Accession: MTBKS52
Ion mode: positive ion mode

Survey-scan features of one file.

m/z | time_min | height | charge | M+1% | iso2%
412.221 | 10.67 | 1.3e1 | - | - | -
728.302 | 10.67 | 1.1e1 | - | - | -
731.305 | 10.68 | 5.7e1 | - | - | -
111.523 | 10.69 | 1.9e1 | - | - | -
275.206 | 10.69 | 1.9e1 | - | - | -
659.365 | 10.69 | 1.9e1 | - | - | -
111.986 | 10.69 | 1.2e1 | - | - | -
115.970 | 10.70 | 2.1e1 | - | - | -
112.963 | 10.70 | 8.1e0 | - | - | -
184.991 | 10.71 | 1.8e1 | - | - | -
241.889 | 10.71 | 1.7e1 | - | - | -
262.232 | 10.71 | 1.6e1 | - | - | -
303.895 | 10.71 | 8.1e0 | - | - | -
159.972 | 10.72 | 8.1e0 | - | - | -
701.354 | 10.73 | 1.8e1 | - | - | -
241.897 | 10.73 | 1.3e1 | - | - | -
158.965 | 10.74 | 4.4e1 | - | - | -
153.988 | 10.74 | 1.0e1 | - | - | -
138.981 | 10.76 | 8.3e0 | - | - | -
335.270 | 10.76 | 4.6e1 | - | - | -
497.312 | 10.77 | 2.8e1 | - | - | -
732.303 | 10.77 | 1.6e1 | - | - | -
515.337 | 10.78 | 3.0e1 | - | - | -
366.153 | 10.78 | 2.2e1 | - | - | -
368.151 | 10.78 | 1.9e1 | - | - | -
336.268 | 10.78 | 1.3e1 | - | - | -
113.015 | 10.78 | 1.1e1 | - | - | -
617.269 | 10.79 | 1.3e1 | - | - | -
269.195 | 10.79 | 8.7e0 | - | - | -
158.970 | 10.81 | 4.4e1 | - | - | -
577.285 | 10.81 | 3.7e1 | - | - | -
102.096 | 10.81 | 1.2e1 | - | - | -
275.208 | 10.82 | 1.1e1 | - | - | -
595.293 | 10.82 | 2.6e1 | - | - | -
130.970 | 10.82 | 2.1e1 | - | - | -
115.974 | 10.82 | 1.2e1 | - | - | -
333.144 | 10.84 | 1.4e1 | - | - | -
110.022 | 10.85 | 3.3e1 | - | - | -
477.281 | 10.86 | 2.6e1 | - | - | -
112.964 | 10.86 | 1.2e1 | - | - | -
186.963 | 10.87 | 2.4e1 | - | - | -
521.287 | 10.87 | 1.2e1 | - | - | -
100.013 | 10.89 | 8.1e0 | - | - | -
112.518 | 10.90 | 1.2e1 | - | - | -
113.016 | 10.90 | 9.1e0 | - | - | -
577.291 | 10.92 | 2.2e1 | - | - | -
487.261 | 10.93 | 2.4e1 | - | - | -
366.374 | 10.93 | 1.2e1 | - | - | -
506.253 | 10.93 | 1.2e1 | - | - | -
111.982 | 10.94 | 1.1e1 | - | - | -
732.297 | 10.95 | 1.1e1 | - | - | -
156.986 | 10.95 | 8.1e0 | - | - | -
158.967 | 10.98 | 4.2e1 | - | - | -
330.134 | 10.98 | 9.1e0 | - | - | -
128.958 | 10.98 | 2.7e1 | - | - | -
487.259 | 11.01 | 3.2e1 | - | - | -
139.989 | 11.01 | 2.7e1 | - | - | -
102.096 | 11.01 | 1.6e1 | - | - | -
140.998 | 11.01 | 9.1e0 | - | - | -
505.267 | 11.03 | 4.4e1 | - | - | -
101.075 | 11.04 | 1.0e1 | - | - | -
291.208 | 11.08 | 1.6e1 | - | - | -
112.522 | 11.08 | 1.5e1 | - | - | -
577.284 | 11.09 | 2.6e1 | - | - | -
158.968 | 11.09 | 3.5e1 | - | - | -
117.964 | 11.09 | 9.1e0 | - | - | -
353.277 | 11.11 | 2.3e1 | - | - | -
184.986 | 11.11 | 2.0e1 | - | - | -
637.198 | 11.11 | 1.7e1 | - | - | -
154.997 | 11.13 | 2.2e1 | - | - | -
100.013 | 11.13 | 9.1e0 | - | - | -
632.205 | 11.14 | 3.9e1 | - | - | -
184.992 | 11.14 | 2.5e1 | - | - | -
535.225 | 11.14 | 1.1e1 | - | - | -
596.325 | 11.15 | 2.2e1 | - | - | -
480.308 | 11.15 | 1.8e1 | - | - | -
143.964 | 11.16 | 2.5e1 | - | - | -
636.222 | 11.16 | 1.6e1 | - | - | -
159.968 | 11.16 | 1.0e1 | - | - | -
452.249 | 11.17 | 3.0e1 | - | - | -
619.263 | 11.17 | 1.5e1 | - | - | -
158.009 | 11.17 | 1.1e1 | - | - | -
527.250 | 11.17 | 1.1e1 | - | - | -
102.096 | 11.17 | 1.0e1 | - | - | -
580.292 | 11.18 | 5.2e1 | - | - | -
113.015 | 11.18 | 1.0e1 | - | - | -
279.239 | 11.19 | 1.1e1 | - | - | -
596.312 | 11.20 | 2.4e1 | - | - | -
562.285 | 11.20 | 1.6e1 | - | - | -
497.319 | 11.20 | 5.4e1 | - | - | -
532.351 | 11.20 | 2.8e1 | 1 | 43 | -
366.380 | 11.20 | 9.1e0 | - | - | -
637.200 | 11.21 | 1.8e1 | - | - | -
241.891 | 11.21 | 1.4e1 | - | - | -
158.967 | 11.22 | 3.3e1 | - | - | -
102.090 | 11.22 | 1.4e1 | - | - | -
240.114 | 11.22 | 1.1e1 | - | - | -
532.360 | 11.23 | 3.2e1 | - | - | -
701.372 | 11.23 | 2.0e1 | - | - | -
498.322 | 11.23 | 1.4e1 | - | - | -
112.523 | 11.23 | 1.3e1 | - | - | -
355.291 | 11.26 | 2.8e1 | 1 | 25 | -
243.217 | 11.26 | 1.3e1 | - | - | -
499.322 | 11.26 | 1.2e1 | - | - | -
111.985 | 11.26 | 1.2e1 | - | - | -
497.315 | 11.26 | 5.3e1 | - | - | -
546.369 | 11.26 | 3.2e1 | - | - | -
128.954 | 11.26 | 2.1e1 | - | - | -
101.073 | 11.26 | 1.2e1 | - | - | -
241.884 | 11.27 | 1.3e1 | - | - | -
527.237 | 11.28 | 3.7e1 | - | - | -
155.006 | 11.28 | 2.2e1 | - | - | -
563.178 | 11.28 | 1.4e1 | - | - | -
505.264 | 11.29 | 5.3e1 | - | - | -
158.970 | 11.29 | 3.0e1 | - | - | -
558.194 | 11.29 | 2.1e1 | - | - | -
337.280 | 11.30 | 5.1e1 | 1 | 26 | -
140.995 | 11.30 | 1.1e1 | - | - | -
488.260 | 11.31 | 4.2e1 | - | - | -
334.258 | 11.31 | 3.6e1 | - | - | -
336.274 | 11.31 | 3.3e1 | - | - | -
143.961 | 11.31 | 1.7e1 | - | - | -
467.144 | 11.31 | 1.2e1 | - | - | -
241.204 | 11.31 | 9.1e0 | - | - | -
401.313 | 11.31 | 8.0e0 | - | - | -
165.987 | 11.33 | 9.7e0 | - | - | -
291.196 | 11.34 | 1.0e1 | - | - | -
112.963 | 11.34 | 8.8e0 | - | - | -
460.285 | 11.35 | 2.1e1 | - | - | -
701.375 | 11.35 | 1.9e1 | - | - | -
102.096 | 11.35 | 1.6e1 | - | - | -
139.992 | 11.36 | 3.2e1 | - | - | -
984.584 | 11.36 | 1.7e1 | - | - | -
480.301 | 11.37 | 4.3e1 | - | - | -
633.203 | 11.37 | 4.1e1 | - | - | -
158.966 | 11.37 | 3.6e1 | - | - | -
130.972 | 11.37 | 1.4e1 | - | - | -
113.017 | 11.38 | 1.6e1 | - | - | -
522.010 | 11.38 | 9.5e0 | - | - | -
153.973 | 11.38 | 8.1e0 | - | - | -
336.280 | 11.39 | 3.5e1 | - | - | -
636.206 | 11.39 | 2.4e1 | - | - | -
101.078 | 11.41 | 8.8e0 | - | - | -
289.632 | 11.41 | 8.3e0 | - | - | -
111.970 | 11.41 | 8.1e0 | - | - | -
156.989 | 11.41 | 7.9e0 | - | - | -
601.264 | 11.42 | 2.1e1 | - | - | -
287.632 | 11.42 | 1.9e1 | - | - | -
275.207 | 11.42 | 1.3e1 | - | - | -
278.629 | 11.42 | 1.3e1 | - | - | -
507.279 | 11.42 | 3.6e1 | - | - | -
632.204 | 11.42 | 3.2e1 | - | - | -
115.971 | 11.42 | 2.0e1 | - | - | -
184.995 | 11.42 | 1.8e1 | - | - | -
521.143 | 11.42 | 1.2e1 | - | - | -
523.315 | 11.43 | 5.0e1 | - | - | -
452.250 | 11.43 | 4.5e1 | - | - | -
471.251 | 11.43 | 2.2e1 | - | - | -
288.636 | 11.43 | 1.6e1 | - | - | -
634.203 | 11.45 | 2.2e1 | - | - | -
633.216 | 11.46 | 4.4e1 | - | - | -
139.996 | 11.46 | 2.7e1 | - | - | -
128.956 | 11.46 | 2.3e1 | - | - | -
992.607 | 11.46 | 1.5e1 | - | - | -
527.241 | 11.46 | 1.5e1 | - | - | -
544.785 | 11.46 | 1.2e1 | - | - | -
620.288 | 11.46 | 1.1e1 | - | - | -
243.217 | 11.47 | 1.8e1 | - | - | -
497.315 | 11.48 | 5.3e1 | - | - | -
569.243 | 11.48 | 2.7e1 | - | - | -
597.306 | 11.48 | 5.6e1 | - | - | -
538.308 | 11.48 | 5.4e1 | - | - | -
637.214 | 11.48 | 2.8e1 | - | - | -
480.310 | 11.48 | 2.3e1 | - | - | -
115.967 | 11.48 | 1.7e1 | - | - | -
533.371 | 11.49 | 2.8e1 | - | - | -
154.998 | 11.49 | 2.2e1 | - | - | -
636.202 | 11.49 | 1.3e1 | - | - | -
333.255 | 11.50 | 4.7e1 | - | - | -
497.321 | 11.51 | 5.8e1 | - | - | -
560.396 | 11.51 | 5.3e1 | - | - | -
1074.534 | 11.51 | 9.1e0 | - | - | -
338.278 | 11.53 | 3.3e1 | - | - | -
158.970 | 11.53 | 2.7e1 | - | - | -
128.961 | 11.53 | 2.0e1 | - | - | -
571.254 | 11.53 | 1.8e1 | - | - | -
538.303 | 11.54 | 3.7e1 | - | - | -
110.021 | 11.54 | 3.6e1 | - | - | -
560.384 | 11.54 | 3.5e1 | - | - | -
139.988 | 11.54 | 3.0e1 | - | - | -
143.965 | 11.54 | 2.2e1 | - | - | -
524.309 | 11.54 | 1.7e1 | - | - | -
130.971 | 11.54 | 1.7e1 | - | - | -
597.315 | 11.55 | 5.5e1 | - | - | -
145.957 | 11.55 | 1.1e1 | - | - | -
497.313 | 11.56 | 3.3e1 | - | - | -
111.523 | 11.59 | 2.6e1 | - | - | -
141.000 | 11.59 | 1.5e1 | - | - | -
101.509 | 11.59 | 8.1e0 | - | - | -
115.967 | 11.59 | 2.0e1 | - | - | -
569.254 | 11.59 | 1.5e1 | - | - | -
469.240 | 11.60 | 3.9e1 | - | - | -
145.964 | 11.61 | 1.1e1 | - | - | -
336.268 | 11.62 | 2.6e1 | - | - | -
580.291 | 11.62 | 2.6e1 | - | - | -
201.013 | 11.62 | 1.6e1 | - | - | -
112.524 | 11.62 | 1.4e1 | - | - | -
508.298 | 11.63 | 1.3e1 | - | - | -
280.246 | 11.64 | 2.6e1 | 1 | 19 | -
128.958 | 11.64 | 2.2e1 | - | - | -
538.321 | 11.64 | 2.8e1 | - | - | -
156.996 | 11.64 | 1.2e1 | - | - | -
100.017 | 11.64 | 9.8e0 | - | - | -
165.996 | 11.65 | 9.1e0 | - | - | -
158.006 | 11.65 | 8.1e0 | - | - | -
523.299 | 11.66 | 4.2e1 | - | - | -
597.317 | 11.66 | 3.3e1 | - | - | -
113.018 | 11.66 | 1.2e1 | - | - | -
580.299 | 11.67 | 2.2e1 | - | - | -
463.230 | 11.67 | 9.1e0 | - | - | -
532.348 | 11.68 | 3.0e1 | - | - | -
538.311 | 11.69 | 2.0e1 | - | - | -
471.262 | 11.70 | 2.2e1 | - | - | -
596.297 | 11.70 | 1.1e1 | - | - | -
165.990 | 11.72 | 1.8e1 | - | - | -
101.509 | 11.73 | 8.1e0 | - | - | -
455.226 | 11.74 | 1.5e1 | - | - | -
354.280 | 11.75 | 4.5e1 | - | - | -
532.368 | 11.75 | 3.0e1 | - | - | -
111.525 | 11.75 | 3.0e1 | - | - | -
533.359 | 11.75 | 1.3e1 | - | - | -
496.348 | 11.75 | 5.7e1 | - | - | -
113.968 | 11.75 | 3.6e1 | - | - | -
143.967 | 11.75 | 3.4e1 | - | - | -
538.322 | 11.75 | 2.1e1 | - | - | -
112.519 | 11.75 | 1.6e1 | - | - | -
366.382 | 11.75 | 1.4e1 | - | - | -
139.992 | 11.76 | 4.2e1 | - | - | -
497.332 | 11.76 | 2.9e1 | - | - | -
309.212 | 11.76 | 1.4e1 | - | - | -
336.269 | 11.77 | 3.1e1 | - | - | -
158.968 | 11.78 | 3.4e1 | - | - | -
507.284 | 11.79 | 2.3e1 | - | - | -
154.973 | 11.79 | 1.2e1 | - | - | -
597.323 | 11.80 | 3.9e1 | - | - | -
184.995 | 11.80 | 2.5e1 | - | - | -
489.276 | 11.82 | 3.9e1 | - | - | -
243.897 | 11.82 | 9.6e0 | - | - | -
102.093 | 11.83 | 1.4e1 | - | - | -
201.014 | 11.83 | 1.3e1 | - | - | -
598.311 | 11.84 | 1.6e1 | - | - | -
100.013 | 11.85 | 9.1e0 | - | - | -
331.298 | 11.86 | 1.2e1 | - | - | -
262.222 | 11.86 | 9.2e0 | - | - | -
117.966 | 11.86 | 1.2e1 | - | - | -
182.982 | 11.87 | 3.1e1 | - | - | -
111.521 | 11.87 | 2.5e1 | - | - | -
130.971 | 11.87 | 1.5e1 | - | - | -
113.015 | 11.87 | 1.2e1 | - | - | -
572.444 | 11.88 | 4.4e1 | - | - | -
542.438 | 11.88 | 2.8e1 | - | - | -
117.961 | 11.89 | 9.1e0 | - | - | -
111.984 | 11.90 | 9.1e0 | - | - | -
523.291 | 11.91 | 2.0e1 | - | - | -
467.372 | 11.91 | 3.3e1 | - | - | -
485.399 | 11.91 | 3.1e1 | - | - | -
110.022 | 11.91 | 2.9e1 | - | - | -
528.418 | 11.92 | 5.1e1 | - | - | -
481.377 | 11.92 | 1.3e1 | - | - | -
489.343 | 11.93 | 4.6e1 | - | - | -
542.430 | 11.93 | 2.3e1 | - | - | -
143.962 | 11.94 | 3.0e1 | - | - | -
402.295 | 11.95 | 4.6e1 | - | - | -
313.250 | 11.96 | 5.3e1 | - | - | -
142.994 | 11.96 | 1.5e1 | - | - | -
442.381 | 11.96 | 9.1e0 | - | - | -
179.000 | 11.96 | 9.1e0 | - | - | -
468.390 | 11.97 | 4.2e1 | - | - | -
597.313 | 11.97 | 2.5e1 | - | - | -
113.020 | 11.97 | 1.6e1 | - | - | -
117.965 | 11.97 | 1.1e1 | - | - | -
151.105 | 11.97 | 1.0e1 | - | - | -
269.230 | 11.97 | 8.1e0 | - | - | -
468.399 | 11.97 | 5.2e1 | - | - | -
113.016 | 11.97 | 2.0e1 | - | - | -
102.093 | 11.97 | 1.3e1 | - | - | -
139.993 | 11.98 | 4.1e1 | - | - | -
113.969 | 11.98 | 3.9e1 | - | - | -
459.333 | 11.98 | 2.4e1 | - | - | -
128.956 | 11.98 | 1.4e1 | - | - | -
503.363 | 11.98 | 1.3e1 | - | - | -
291.259 | 12.01 | 4.7e1 | - | - | -
182.975 | 12.01 | 2.8e1 | - | - | -
178.990 | 12.01 | 9.7e0 | - | - | -
572.447 | 12.02 | 1.9e1 | - | - | -
241.895 | 12.02 | 1.6e1 | - | - | -
460.347 | 12.02 | 8.1e0 | - | - | -
436.301 | 12.02 | 1.7e1 | - | - | -
101.015 | 12.02 | 1.1e1 | - | - | -
580.304 | 12.03 | 2.0e1 | - | - | -
616.480 | 12.03 | 1.6e1 | - | - | -
243.890 | 12.03 | 1.0e1 | - | - | -
533.373 | 12.04 | 2.3e1 | - | - | -
507.273 | 12.04 | 1.7e1 | - | - | -
100.019 | 12.04 | 1.3e1 | - | - | -
433.248 | 12.05 | 5.5e1 | - | - | -
128.956 | 12.05 | 1.4e1 | - | - | -
165.988 | 12.05 | 1.4e1 | - | - | -
138.976 | 12.05 | 1.0e1 | - | - | -
415.228 | 12.06 | 3.0e1 | - | - | -
459.338 | 12.06 | 2.9e1 | - | - | -
112.521 | 12.06 | 1.8e1 | - | - | -
487.160 | 12.07 | 9.1e0 | - | - | -
143.965 | 12.08 | 2.9e1 | - | - | -
201.010 | 12.08 | 1.3e1 | - | - | -
480.302 | 12.08 | 1.3e1 | - | - | -
331.295 | 12.08 | 8.1e0 | - | - | -
498.387 | 12.09 | 5.6e1 | - | - | -
415.314 | 12.09 | 5.6e1 | - | - | -
352.321 | 12.09 | 2.9e1 | - | - | -
130.971 | 12.10 | 1.1e1 | - | - | -
533.384 | 12.11 | 2.1e1 | - | - | -
397.337 | 12.11 | 1.4e1 | - | - | -
349.306 | 12.12 | 4.8e1 | - | - | -
261.223 | 12.12 | 1.8e1 | - | - | -
336.297 | 12.13 | 5.4e1 | - | - | -
415.237 | 12.13 | 4.1e1 | - | - | -
480.319 | 12.13 | 2.3e1 | - | - | -
485.399 | 12.13 | 2.1e1 | - | - | -
576.415 | 12.13 | 1.6e1 | - | - | -
487.158 | 12.13 | 1.0e1 | - | - | -
358.275 | 12.13 | 2.5e1 | - | - | -
423.338 | 12.14 | 3.9e1 | - | - | -
184.991 | 12.14 | 3.7e1 | - | - | -
467.359 | 12.14 | 2.1e1 | - | - | -
340.367 | 12.14 | 2.1e1 | - | - | -
165.989 | 12.14 | 1.5e1 | - | - | -
529.400 | 12.14 | 9.1e0 | - | - | -
532.392 | 12.15 | 1.7e1 | - | - | -
425.359 | 12.15 | 1.6e1 | - | - | -
460.337 | 12.16 | 9.1e0 | - | - | -
349.298 | 12.17 | 5.3e1 | - | - | -
110.022 | 12.17 | 3.0e1 | - | - | -
201.016 | 12.18 | 1.2e1 | - | - | -
322.301 | 12.19 | 1.9e1 | - | - | -
438.387 | 12.19 | 1.3e1 | - | - | -
139.991 | 12.20 | 4.8e1 | - | - | -
459.342 | 12.20 | 2.7e1 | - | - | -
115.967 | 12.20 | 2.7e1 | - | - | -
425.377 | 12.20 | 1.6e1 | - | - | -
436.291 | 12.20 | 1.0e1 | - | - | -
579.305 | 12.21 | 4.4e1 | - | - | -
182.975 | 12.21 | 3.1e1 | - | - | -
597.306 | 12.21 | 2.3e1 | - | - | -
503.358 | 12.21 | 1.0e1 | - | - | -
313.911 | 12.21 | 1.0e1 | - | - | -
371.281 | 12.22 | 3.9e1 | - | - | -
352.315 | 12.22 | 1.9e1 | - | - | -
241.892 | 12.22 | 1.7e1 | - | - | -
100.513 | 12.23 | 4.7e1 | - | - | -
424.376 | 12.23 | 3.3e1 | - | - | -
393.337 | 12.23 | 2.3e1 | - | - | -
101.074 | 12.23 | 1.7e1 | - | - | -
137.972 | 12.23 | 1.0e1 | - | - | -
141.001 | 12.24 | 2.3e1 | - | - | -
143.962 | 12.24 | 3.0e1 | - | - | -
100.018 | 12.24 | 1.4e1 | - | - | -
113.020 | 12.25 | 2.0e1 | - | - | -
138.981 | 12.25 | 8.4e0 | - | - | -
394.362 | 12.26 | 2.6e1 | - | - | -
455.297 | 12.27 | 3.9e1 | - | - | -
201.009 | 12.29 | 9.1e0 | - | - | -
518.308 | 12.29 | 8.6e0 | - | - | -
579.295 | 12.30 | 4.4e1 | - | - | -
130.970 | 12.30 | 1.0e1 | - | - | -
405.264 | 12.30 | 9.1e0 | - | - | -
433.240 | 12.30 | 3.7e1 | - | - | -
115.970 | 12.30 | 2.5e1 | - | - | -
459.338 | 12.32 | 1.1e1 | - | - | -
243.893 | 12.33 | 1.3e1 | - | - | -
156.990 | 12.34 | 1.1e1 | - | - | -
561.392 | 12.34 | 1.1e1 | - | - | -
111.525 | 12.35 | 2.8e1 | - | - | -
371.276 | 12.35 | 2.5e1 | - | - | -
112.520 | 12.35 | 2.4e1 | - | - | -
349.303 | 12.35 | 2.1e1 | - | - | -
113.019 | 12.36 | 2.1e1 | - | - | -
480.322 | 12.37 | 3.6e1 | 1 | 44 | -
350.331 | 12.38 | 1.3e1 | - | - | -
165.997 | 12.38 | 1.3e1 | - | - | -
101.509 | 12.38 | 8.1e0 | - | - | -
184.988 | 12.39 | 3.6e1 | - | - | -
137.969 | 12.40 | 8.1e0 | - | - | -
340.367 | 12.41 | 2.6e1 | - | - | -
313.910 | 12.41 | 1.1e1 | - | - | -
153.988 | 12.41 | 9.4e0 | - | - | -
512.417 | 12.41 | 2.4e1 | - | - | -
113.022 | 12.43 | 2.0e1 | - | - | -
140.998 | 12.44 | 2.4e1 | - | - | -
556.447 | 12.46 | 3.3e1 | - | - | -
